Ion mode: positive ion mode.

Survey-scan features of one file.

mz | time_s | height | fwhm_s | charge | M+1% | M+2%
573.497 | 950 | 1.4e2 | 11 | - | - | -
603.548 | 950 | 1.4e2 | 23 | - | - | -
571.475 | 950 | 1.3e2 | 29 | - | - | -
476.411 | 950 | 1.2e2 | 24 | - | - | -
450.396 | 950 | 1.1e2 | 8 | - | - | -
485.377 | 950 | 9.4e1 | 15 | - | - | -
488.412 | 950 | 9.0e1 | 4 | - | - | -
582.487 | 950 | 8.2e1 | 4 | - | - | -
419.326 | 950 | 6.4e1 | 14 | - | - | -
412.379 | 950 | 6.3e1 | 16 | - | - | -
291.253 | 950 | 5.6e1 | 6 | - | - | -
714.670 | 950 | 5.0e1 | 5 | - | - | -
751.491 | 950 | 4.7e1 | 3 | - | - | -
575.398 | 950 | 4.1e1 | 6 | - | - | -
589.540 | 950 | 1.5e2 | 2 | - | - | -
614.553 | 950 | 1.5e2 | 4 | - | - | -
454.424 | 950 | 1.3e2 | 4 | - | - | -
519.457 | 950 | 1.3e2 | 20 | - | - | -
527.526 | 950 | 1.2e2 | 36 | - | - | -
502.424 | 950 | 1.1e2 | 7 | - | - | -
678.663 | 950 | 9.7e1 | 5 | - | - | -
585.504 | 950 | 9.7e1 | 18 | - | - | -
469.440 | 950 | 9.4e1 | 7 | - | - | -
631.583 | 950 | 9.2e1 | 9 | - | - | -
616.450 | 950 | 8.1e1 | 11 | - | - | -
597.600 | 950 | 7.4e1 | 13 | - | - | -
313.238 | 950 | 4.6e1 | 3 | - | - | -
760.557 | 950 | 4.1e1 | 12 | - | - | -
375.263 | 950 | 3.4e1 | 5 | - | - | -
463.387 | 951 | 1.0e2 | 14 | - | - | -
459.351 | 951 | 9.2e1 | 4 | - | - | -
448.378 | 951 | 8.3e1 | 22 | - | - | -
486.392 | 951 | 6.9e1 | 5 | - | - | -
655.570 | 951 | 6.4e1 | 3 | - | - | -
145.955 | 951 | 5.8e1 | 8 | - | - | -
541.423 | 951 | 5.5e1 | 5 | - | - | -
377.304 | 951 | 5.1e1 | 2 | - | - | -
381.318 | 951 | 3.7e1 | 14 | - | - | -
607.575 | 951 | 1.3e2 | 10 | - | - | -
445.320 | 951 | 1.3e2 | 9 | - | - | -
635.606 | 951 | 1.3e2 | 10 | - | - | -
447.357 | 951 | 1.0e2 | 25 | - | - | -
557.469 | 951 | 1.0e2 | 8 | - | - | -
422.365 | 951 | 9.1e1 | 14 | - | - | -
474.389 | 951 | 9.0e1 | 17 | - | - | -
489.406 | 951 | 8.8e1 | 10 | - | - | -
746.549 | 951 | 8.4e1 | 53 | - | - | -
657.576 | 951 | 7.0e1 | 6 | - | - | -
511.384 | 951 | 4.5e1 | 5 | - | - | -
707.460 | 951 | 4.3e1 | 4 | - | - | -
584.490 | 952 | 1.5e2 | 4 | - | - | -
424.367 | 952 | 1.2e2 | 5 | - | - | -
425.369 | 952 | 9.8e1 | 6 | - | - | -
415.291 | 952 | 5.7e1 | 3 | - | - | -
570.587 | 952 | 5.6e1 | 5 | - | - | -
679.677 | 952 | 5.1e1 | 10 | - | - | -
718.693 | 952 | 5.0e1 | 4 | - | - | -
687.643 | 952 | 4.5e1 | 5 | - | - | -
410.349 | 952 | 1.3e2 | 40 | - | - | -
658.609 | 952 | 1.2e2 | 28 | - | - | -
569.563 | 952 | 9.8e1 | 5 | - | - | -
682.613 | 952 | 8.0e1 | 8 | - | - | -
402.286 | 952 | 4.5e1 | 13 | - | - | -
341.278 | 952 | 4.0e1 | 4 | - | - | -
624.623 | 953 | 1.4e2 | 12 | - | - | -
587.515 | 953 | 1.2e2 | 9 | - | - | -
437.373 | 953 | 9.4e1 | 10 | - | - | -
514.418 | 953 | 7.8e1 | 5 | - | - | -
712.620 | 953 | 7.5e1 | 4 | - | - | -
675.633 | 953 | 6.2e1 | 3 | - | - | -
672.506 | 953 | 5.1e1 | 3 | - | - | -
444.345 | 953 | 4.7e1 | 4 | - | - | -
339.266 | 953 | 3.6e1 | 5 | - | - | -
599.509 | 953 | 1.0e2 | 11 | - | - | -
557.453 | 953 | 1.0e2 | 6 | - | - | -
488.405 | 953 | 1.0e2 | 3 | - | - | -
585.487 | 953 | 9.5e1 | 5 | - | - | -
668.600 | 953 | 8.8e1 | 7 | - | - | -
553.398 | 953 | 8.7e1 | 3 | - | - | -
513.401 | 953 | 7.6e1 | 5 | - | - | -
698.616 | 953 | 7.4e1 | 5 | - | - | -
455.425 | 953 | 7.3e1 | 13 | - | - | -
485.483 | 953 | 7.3e1 | 11 | - | - | -
450.395 | 954 | 1.2e2 | 16 | - | - | -
601.523 | 954 | 1.2e2 | 18 | - | - | -
517.432 | 954 | 1.1e2 | 8 | - | - | -
363.266 | 954 | 8.5e1 | 11 | - | - | -
556.569 | 954 | 6.6e1 | 4 | - | - | -
471.358 | 954 | 6.3e1 | 10 | - | - | -
710.638 | 954 | 5.3e1 | 11 | - | - | -
406.345 | 954 | 4.0e1 | 4 | - | - | -
351.268 | 954 | 3.8e1 | 3 | - | - | -
589.532 | 954 | 1.4e2 | 4 | - | - | -
638.628 | 954 | 1.3e2 | 6 | - | - | -
423.350 | 954 | 1.1e2 | 21 | - | - | -
335.274 | 954 | 9.1e1 | 7 | - | - | -
649.637 | 954 | 8.6e1 | 4 | - | - | -
661.624 | 954 | 8.1e1 | 6 | - | - | -
702.664 | 954 | 6.8e1 | 26 | - | - | -
659.607 | 954 | 6.4e1 | 2 | - | - | -
